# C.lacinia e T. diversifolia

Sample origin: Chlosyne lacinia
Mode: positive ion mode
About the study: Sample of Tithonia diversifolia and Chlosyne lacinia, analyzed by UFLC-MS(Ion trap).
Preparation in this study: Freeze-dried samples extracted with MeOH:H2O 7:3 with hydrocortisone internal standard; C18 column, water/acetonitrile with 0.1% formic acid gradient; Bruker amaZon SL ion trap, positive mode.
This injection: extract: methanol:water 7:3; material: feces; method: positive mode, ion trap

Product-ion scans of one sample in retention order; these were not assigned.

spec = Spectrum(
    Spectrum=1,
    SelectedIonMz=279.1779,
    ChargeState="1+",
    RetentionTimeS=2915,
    ms2=[(149.149,53),(166.992,3),(191.148,4),(201.150,8),(204.773,2),(205.080,23),(219.137,100),(220.009,6),(223.156,5),(237.945,6),(251.112,9),(260.930,5)]
)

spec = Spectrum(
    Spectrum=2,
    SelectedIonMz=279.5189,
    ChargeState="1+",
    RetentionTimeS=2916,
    ms2=[(149.126,54),(201.110,19),(205.133,18),(219.129,100),(223.191,4),(238.867,4),(250.931,8),(251.129,3),(255.959,5)]
)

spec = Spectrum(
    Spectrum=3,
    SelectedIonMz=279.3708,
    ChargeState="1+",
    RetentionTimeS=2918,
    ms2=[(149.128,55),(201.144,15),(205.099,18),(219.146,100),(233.158,5),(237.054,2),(238.099,2),(268.152,3)]
)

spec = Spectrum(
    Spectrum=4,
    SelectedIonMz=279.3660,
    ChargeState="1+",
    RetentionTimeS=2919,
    ms2=[(149.106,27),(180.961,3),(191.160,2),(201.137,20),(204.117,2),(205.029,10),(205.193,2),(219.113,100),(237.779,2),(238.149,2),(250.977,5),(259.898,2)]
)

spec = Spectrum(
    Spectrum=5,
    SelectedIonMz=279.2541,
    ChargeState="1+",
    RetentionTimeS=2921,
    ms2=[(149.129,50),(201.108,9),(205.110,25),(215.180,2),(219.135,100),(233.179,2),(243.243,3),(250.949,10),(256.002,4),(262.054,2)]
)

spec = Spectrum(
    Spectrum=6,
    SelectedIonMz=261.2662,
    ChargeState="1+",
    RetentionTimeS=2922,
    ms2=[(152.117,6),(173.085,4),(187.236,9),(192.086,11),(199.148,3),(201.012,11),(201.191,2),(203.054,5),(215.095,44),(217.148,10),(219.901,8),(220.106,3),(222.242,5),(225.238,11),(237.999,29),(243.176,100),(243.930,4)]
)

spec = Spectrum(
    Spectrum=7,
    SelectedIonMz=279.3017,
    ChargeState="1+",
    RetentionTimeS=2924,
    ms2=[(149.133,57),(201.082,10),(205.128,20),(214.116,3),(219.106,100),(243.179,6),(250.883,12),(251.004,2),(255.918,5),(256.992,3),(273.836,3)]
)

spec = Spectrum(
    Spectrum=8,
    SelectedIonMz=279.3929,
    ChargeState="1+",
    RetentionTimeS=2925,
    ms2=[(149.105,48),(201.209,18),(205.119,14),(219.131,100),(237.992,3),(250.908,5),(256.992,4)]
)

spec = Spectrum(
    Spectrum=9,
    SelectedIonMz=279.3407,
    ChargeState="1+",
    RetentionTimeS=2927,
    ms2=[(149.172,61),(180.867,8),(201.096,38),(204.773,6),(205.116,14),(219.141,100),(223.117,3),(238.898,4),(250.940,4),(251.960,2),(256.023,6),(261.148,8)]
)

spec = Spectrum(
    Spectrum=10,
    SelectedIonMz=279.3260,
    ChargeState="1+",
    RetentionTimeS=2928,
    ms2=[(149.131,43),(191.151,4),(201.108,20),(204.766,8),(205.148,17),(215.211,6),(219.088,100),(248.242,5),(251.031,5),(256.003,3),(261.273,7)]
)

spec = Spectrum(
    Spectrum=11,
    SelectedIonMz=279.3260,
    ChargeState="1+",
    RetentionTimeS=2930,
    ms2=[(149.130,36),(164.992,4),(167.148,3),(173.148,2),(191.143,6),(196.148,3),(201.137,18),(205.203,6),(214.992,4),(219.123,100),(223.023,3),(227.148,3),(237.929,2),(248.305,3),(250.978,6),(256.097,3),(263.127,2),(269.086,3),(276.802,4),(277.243,3)]
)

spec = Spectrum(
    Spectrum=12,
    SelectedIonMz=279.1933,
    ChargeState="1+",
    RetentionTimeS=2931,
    ms2=[(149.140,36),(171.086,6),(201.029,16),(205.133,22),(219.149,100),(234.242,9),(237.974,5),(250.965,5),(256.992,5),(273.930,5)]
)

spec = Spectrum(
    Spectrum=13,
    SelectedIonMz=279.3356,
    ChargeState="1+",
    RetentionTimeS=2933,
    ms2=[(149.141,34),(173.055,5),(199.055,4),(205.183,35),(219.131,100),(237.992,4),(250.894,3),(255.998,4)]
)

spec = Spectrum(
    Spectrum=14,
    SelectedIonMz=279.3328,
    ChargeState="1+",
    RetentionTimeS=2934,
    ms2=[(149.126,68),(191.117,5),(201.027,16),(205.167,23),(218.086,4),(219.123,100),(220.148,2),(247.211,2),(250.966,14),(262.055,3)]
)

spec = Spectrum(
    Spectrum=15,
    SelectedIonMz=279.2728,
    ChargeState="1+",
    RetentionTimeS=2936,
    ms2=[(127.117,3),(149.119,28),(201.110,15),(205.116,15),(205.253,2),(215.274,5),(219.127,100),(237.961,5),(242.273,2),(251.099,8),(261.179,5)]
)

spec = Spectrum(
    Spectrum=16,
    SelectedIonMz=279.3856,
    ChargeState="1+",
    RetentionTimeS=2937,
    ms2=[(149.074,25),(201.051,6),(205.174,30),(215.023,5),(219.139,100),(220.171,4),(221.148,4),(223.180,3),(235.148,3),(250.997,5)]
)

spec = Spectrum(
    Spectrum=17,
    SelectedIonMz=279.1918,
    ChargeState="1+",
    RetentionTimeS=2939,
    ms2=[(131.086,2),(149.128,66),(167.182,8),(191.148,4),(201.122,23),(205.143,8),(218.180,9),(219.112,100),(223.148,2),(232.867,4),(233.153,3),(237.904,7),(251.081,6),(269.273,3)]
)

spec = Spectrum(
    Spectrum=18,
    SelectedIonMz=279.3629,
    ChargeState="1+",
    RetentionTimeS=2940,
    ms2=[(149.105,59),(150.054,2),(201.133,6),(205.073,24),(205.249,3),(219.128,100),(237.117,4),(250.992,3),(254.848,3),(261.992,3)]
)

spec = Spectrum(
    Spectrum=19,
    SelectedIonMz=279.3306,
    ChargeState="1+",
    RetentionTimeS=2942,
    ms2=[(149.122,45),(180.804,3),(191.086,2),(196.054,2),(199.211,2),(201.133,16),(205.176,8),(219.147,100),(238.805,2),(255.898,3)]
)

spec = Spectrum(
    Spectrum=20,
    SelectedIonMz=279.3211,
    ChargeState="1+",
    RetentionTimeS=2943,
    ms2=[(149.113,79),(190.962,7),(201.114,16),(201.992,2),(205.145,43),(219.146,100),(223.238,4),(247.117,3),(250.983,10),(255.886,10),(256.179,8),(256.929,5)]
)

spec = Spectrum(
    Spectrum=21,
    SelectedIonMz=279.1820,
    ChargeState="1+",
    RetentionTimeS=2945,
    ms2=[(149.113,88),(201.123,19),(204.088,2),(205.130,24),(219.140,100),(233.236,4),(237.015,7),(250.161,5),(250.921,9),(255.902,4),(261.201,3)]
)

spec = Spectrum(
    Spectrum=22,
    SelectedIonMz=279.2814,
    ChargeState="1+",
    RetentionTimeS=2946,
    ms2=[(149.107,49),(191.003,5),(201.110,18),(205.176,12),(219.121,100),(223.242,2),(237.963,4),(238.867,2),(251.023,3),(255.898,3),(261.148,5)]
)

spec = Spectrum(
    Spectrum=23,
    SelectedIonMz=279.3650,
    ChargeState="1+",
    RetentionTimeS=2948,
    ms2=[(149.151,42),(201.120,21),(205.138,36),(217.242,2),(219.121,100),(223.117,3),(233.230,4),(238.024,3),(243.211,5)]
)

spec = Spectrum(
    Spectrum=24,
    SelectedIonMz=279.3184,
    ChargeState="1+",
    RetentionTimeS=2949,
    ms2=[(118.117,8),(149.119,62),(167.179,5),(201.097,27),(205.155,29),(219.107,100),(221.085,2),(233.122,7),(242.992,4),(243.273,3),(250.992,4),(252.095,11),(255.932,3)]
)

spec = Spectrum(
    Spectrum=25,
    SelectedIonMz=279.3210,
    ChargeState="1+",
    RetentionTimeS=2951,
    ms2=[(149.156,46),(167.116,2),(201.092,17),(204.997,29),(219.143,100),(223.242,2),(237.960,2),(250.885,6)]
)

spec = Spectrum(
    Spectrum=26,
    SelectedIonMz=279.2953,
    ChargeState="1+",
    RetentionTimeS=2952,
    ms2=[(149.142,64),(201.159,32),(204.890,9),(205.155,25),(219.153,100),(223.180,2),(237.898,3),(249.054,4),(250.899,2),(255.924,6),(264.086,5)]
)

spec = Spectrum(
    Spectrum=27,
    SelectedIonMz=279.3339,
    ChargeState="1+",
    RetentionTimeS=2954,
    ms2=[(141.117,3),(149.126,85),(181.085,4),(191.210,2),(201.084,30),(205.089,42),(219.144,100),(237.992,4),(251.039,9),(255.898,3),(262.242,9)]
)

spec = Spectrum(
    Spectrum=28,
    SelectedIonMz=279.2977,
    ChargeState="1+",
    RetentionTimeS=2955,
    ms2=[(149.104,79),(201.137,5),(205.134,38),(219.108,100),(223.259,6),(233.117,4),(238.023,3),(250.958,2),(256.009,3),(261.166,4)]
)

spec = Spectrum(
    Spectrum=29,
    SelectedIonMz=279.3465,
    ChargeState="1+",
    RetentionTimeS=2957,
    ms2=[(149.119,100),(173.179,4),(201.028,22),(205.124,51),(218.805,4),(219.113,91),(223.181,5),(238.044,15),(250.920,10),(262.148,3)]
)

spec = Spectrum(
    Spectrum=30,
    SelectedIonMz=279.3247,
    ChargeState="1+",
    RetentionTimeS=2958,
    ms2=[(149.121,44),(201.129,19),(205.102,25),(219.148,100),(251.040,3),(270.742,4)]
)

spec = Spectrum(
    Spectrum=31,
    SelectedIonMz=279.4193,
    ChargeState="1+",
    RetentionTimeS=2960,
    ms2=[(149.131,52),(201.183,20),(205.140,17),(219.139,100),(223.082,3),(233.279,3),(250.867,2)]
)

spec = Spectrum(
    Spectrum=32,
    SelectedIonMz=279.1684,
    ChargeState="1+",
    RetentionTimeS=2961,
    ms2=[(149.163,49),(167.091,4),(173.055,5),(201.157,18),(205.139,29),(219.111,100),(238.054,5),(250.992,8)]
)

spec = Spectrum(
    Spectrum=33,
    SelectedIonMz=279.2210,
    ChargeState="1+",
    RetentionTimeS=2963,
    ms2=[(149.102,67),(187.211,6),(201.098,5),(204.892,24),(205.110,11),(209.055,3),(219.130,100),(220.029,3),(237.085,2),(256.080,9)]
)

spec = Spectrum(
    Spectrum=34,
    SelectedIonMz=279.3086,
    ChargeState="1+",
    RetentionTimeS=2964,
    ms2=[(149.145,60),(173.039,4),(191.242,2),(201.046,16),(204.804,2),(205.147,15),(219.147,100),(237.211,2),(250.977,2),(261.301,3)]
)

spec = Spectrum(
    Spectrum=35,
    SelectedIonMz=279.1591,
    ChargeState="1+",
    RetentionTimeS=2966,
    ms2=[(149.081,99),(201.116,23),(205.063,70),(219.115,100),(232.867,4),(250.991,5),(260.023,3),(262.023,6),(263.305,5)]
)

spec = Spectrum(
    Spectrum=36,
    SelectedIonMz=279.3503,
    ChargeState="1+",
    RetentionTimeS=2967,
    ms2=[(149.111,58),(163.148,2),(173.180,4),(201.065,12),(205.081,33),(219.136,100),(251.036,7),(255.974,4)]
)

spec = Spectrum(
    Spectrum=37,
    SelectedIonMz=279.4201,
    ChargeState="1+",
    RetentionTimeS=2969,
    ms2=[(149.132,42),(191.025,3),(201.153,23),(205.112,43),(219.111,100),(220.211,6),(223.179,3),(237.985,3),(242.071,3),(243.023,4),(251.005,7),(255.898,5),(264.179,6)]
)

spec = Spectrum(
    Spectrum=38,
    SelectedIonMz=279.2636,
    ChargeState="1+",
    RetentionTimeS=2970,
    ms2=[(149.124,83),(167.180,5),(173.148,2),(201.163,15),(205.088,34),(215.239,5),(219.146,100),(223.087,4),(243.197,5),(251.023,4),(255.961,2)]
)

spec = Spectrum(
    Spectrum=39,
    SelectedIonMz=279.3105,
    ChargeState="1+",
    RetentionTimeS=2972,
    ms2=[(149.092,46),(191.240,2),(201.130,9),(205.162,23),(219.109,100),(251.037,5)]
)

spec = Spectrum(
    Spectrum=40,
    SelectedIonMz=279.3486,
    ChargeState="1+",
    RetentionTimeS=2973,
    ms2=[(149.105,50),(150.180,2),(159.117,2),(191.047,5),(201.116,14),(205.093,34),(219.140,100),(221.211,3),(275.055,4)]
)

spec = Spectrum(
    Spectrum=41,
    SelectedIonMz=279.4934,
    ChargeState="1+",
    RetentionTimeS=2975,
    ms2=[(149.130,67),(201.170,16),(205.107,42),(219.133,100),(237.992,3),(239.023,2),(254.961,2)]
)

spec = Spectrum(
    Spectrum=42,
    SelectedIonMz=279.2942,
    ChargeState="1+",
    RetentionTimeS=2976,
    ms2=[(149.122,71),(167.179,4),(201.108,14),(205.202,17),(219.104,100),(250.945,8),(260.179,5),(262.086,2)]
)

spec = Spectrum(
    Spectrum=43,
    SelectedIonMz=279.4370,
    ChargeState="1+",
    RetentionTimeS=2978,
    ms2=[(149.138,62),(191.165,3),(199.086,3),(201.090,23),(205.133,38),(209.149,6),(215.148,3),(219.111,100),(219.258,7),(223.202,5),(238.044,4),(238.992,3),(250.965,12),(256.048,6),(256.899,2),(261.111,7)]
)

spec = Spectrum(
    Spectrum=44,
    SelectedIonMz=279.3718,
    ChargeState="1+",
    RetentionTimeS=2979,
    ms2=[(149.116,65),(159.048,2),(173.086,4),(185.117,2),(191.180,3),(199.117,3),(201.122,18),(205.136,35),(219.118,100)]
)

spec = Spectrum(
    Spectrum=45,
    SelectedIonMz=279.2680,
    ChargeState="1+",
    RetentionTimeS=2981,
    ms2=[(149.130,75),(173.148,2),(179.179,6),(201.115,27),(204.770,7),(205.187,20),(219.135,100),(223.145,3),(250.993,7),(259.117,3)]
)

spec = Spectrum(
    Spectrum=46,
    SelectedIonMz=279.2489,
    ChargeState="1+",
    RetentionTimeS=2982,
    ms2=[(149.134,57),(159.117,3),(191.061,2),(201.023,5),(204.810,5),(205.135,26),(219.098,100),(233.211,2),(251.086,3),(261.253,4),(273.694,3)]
)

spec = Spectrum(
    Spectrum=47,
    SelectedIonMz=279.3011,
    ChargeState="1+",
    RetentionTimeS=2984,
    ms2=[(149.117,38),(201.161,13),(205.178,16),(216.055,2),(219.150,100)]
)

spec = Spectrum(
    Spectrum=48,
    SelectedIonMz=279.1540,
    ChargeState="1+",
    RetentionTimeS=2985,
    ms2=[(149.131,93),(191.105,4),(201.217,15),(205.130,43),(219.127,100),(222.242,6),(223.209,20),(237.042,14),(237.273,7),(250.992,3),(256.243,2),(259.961,8)]
)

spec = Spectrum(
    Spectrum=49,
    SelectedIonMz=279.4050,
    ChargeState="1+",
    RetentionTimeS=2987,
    ms2=[(149.137,71),(153.117,2),(201.147,14),(204.154,9),(204.797,8),(205.169,53),(219.104,100),(223.126,5),(236.930,2),(237.185,3),(238.090,5),(250.992,5),(268.867,3)]
)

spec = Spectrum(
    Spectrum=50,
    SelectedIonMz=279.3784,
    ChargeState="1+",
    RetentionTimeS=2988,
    ms2=[(149.115,43),(167.084,4),(201.151,16),(205.172,22),(219.149,100),(242.055,2),(255.905,5),(261.274,5)]
)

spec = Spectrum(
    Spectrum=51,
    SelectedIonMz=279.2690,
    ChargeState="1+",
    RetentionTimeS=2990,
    ms2=[(149.071,65),(201.116,20),(205.131,42),(219.108,100),(223.150,6),(250.890,3),(276.867,7)]
)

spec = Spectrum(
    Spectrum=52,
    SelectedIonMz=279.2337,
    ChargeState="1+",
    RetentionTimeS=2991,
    ms2=[(149.127,43),(173.186,3),(201.134,14),(205.139,18),(219.119,100),(237.995,3)]
)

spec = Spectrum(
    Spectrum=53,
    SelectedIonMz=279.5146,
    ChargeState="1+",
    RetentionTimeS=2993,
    ms2=[(149.097,58),(150.086,4),(191.086,2),(201.047,9),(205.123,38),(215.215,4),(219.120,100),(220.183,6),(223.205,4),(233.179,6),(238.784,5),(243.211,8),(250.933,4),(255.961,3),(256.992,4),(275.804,3)]
)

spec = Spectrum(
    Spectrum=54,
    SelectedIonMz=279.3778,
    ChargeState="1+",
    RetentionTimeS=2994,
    ms2=[(149.103,50),(201.090,9),(205.074,32),(205.239,4),(219.132,100),(223.158,5),(243.273,3),(251.055,2),(261.148,3)]
)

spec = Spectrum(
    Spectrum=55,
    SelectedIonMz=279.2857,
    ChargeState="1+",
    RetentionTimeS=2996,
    ms2=[(149.089,59),(191.073,4),(201.085,12),(205.193,17),(219.112,100)]
)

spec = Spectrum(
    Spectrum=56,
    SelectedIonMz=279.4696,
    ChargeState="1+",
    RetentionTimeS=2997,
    ms2=[(149.102,42),(201.128,11),(205.118,19),(219.141,100)]
)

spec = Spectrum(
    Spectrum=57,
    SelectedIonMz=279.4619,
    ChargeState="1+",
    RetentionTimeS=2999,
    ms2=[(149.125,61),(168.850,3),(201.120,14),(205.161,27),(217.148,3),(219.116,100),(223.100,8),(250.929,7)]
)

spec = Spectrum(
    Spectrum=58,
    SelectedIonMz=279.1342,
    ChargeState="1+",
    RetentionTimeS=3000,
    ms2=[(149.109,54),(173.180,4),(191.156,4),(201.117,16),(205.122,30),(219.115,100),(220.148,2),(223.187,4),(237.976,6),(243.148,4),(251.040,3),(254.954,3),(255.843,4)]
)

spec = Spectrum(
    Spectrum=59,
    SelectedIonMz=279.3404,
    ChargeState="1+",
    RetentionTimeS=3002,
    ms2=[(149.114,80),(165.148,3),(173.148,2),(201.082,15),(205.158,49),(219.110,100),(243.086,3),(250.961,3)]
)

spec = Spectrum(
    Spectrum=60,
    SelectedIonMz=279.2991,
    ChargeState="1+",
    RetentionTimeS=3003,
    ms2=[(149.088,91),(173.085,2),(201.162,17),(205.189,44),(215.242,4),(216.242,3),(217.179,2),(219.081,100),(243.180,3),(255.867,4)]
)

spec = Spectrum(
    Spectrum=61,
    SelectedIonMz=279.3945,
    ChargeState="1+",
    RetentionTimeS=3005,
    ms2=[(149.103,69),(176.898,3),(190.778,4),(201.049,8),(205.146,26),(219.118,100),(220.086,3),(258.032,2),(261.235,6)]
)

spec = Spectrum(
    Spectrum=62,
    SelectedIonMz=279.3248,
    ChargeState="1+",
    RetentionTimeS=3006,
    ms2=[(149.108,89),(167.148,11),(173.148,3),(181.117,3),(187.179,4),(191.117,3),(201.038,22),(205.162,38),(219.128,100),(223.143,9),(243.180,3),(251.023,8),(255.961,3)]
)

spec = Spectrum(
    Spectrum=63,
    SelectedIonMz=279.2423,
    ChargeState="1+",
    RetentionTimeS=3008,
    ms2=[(149.102,60),(201.128,8),(205.188,30),(219.130,100),(223.164,3),(256.086,2),(261.128,7)]
)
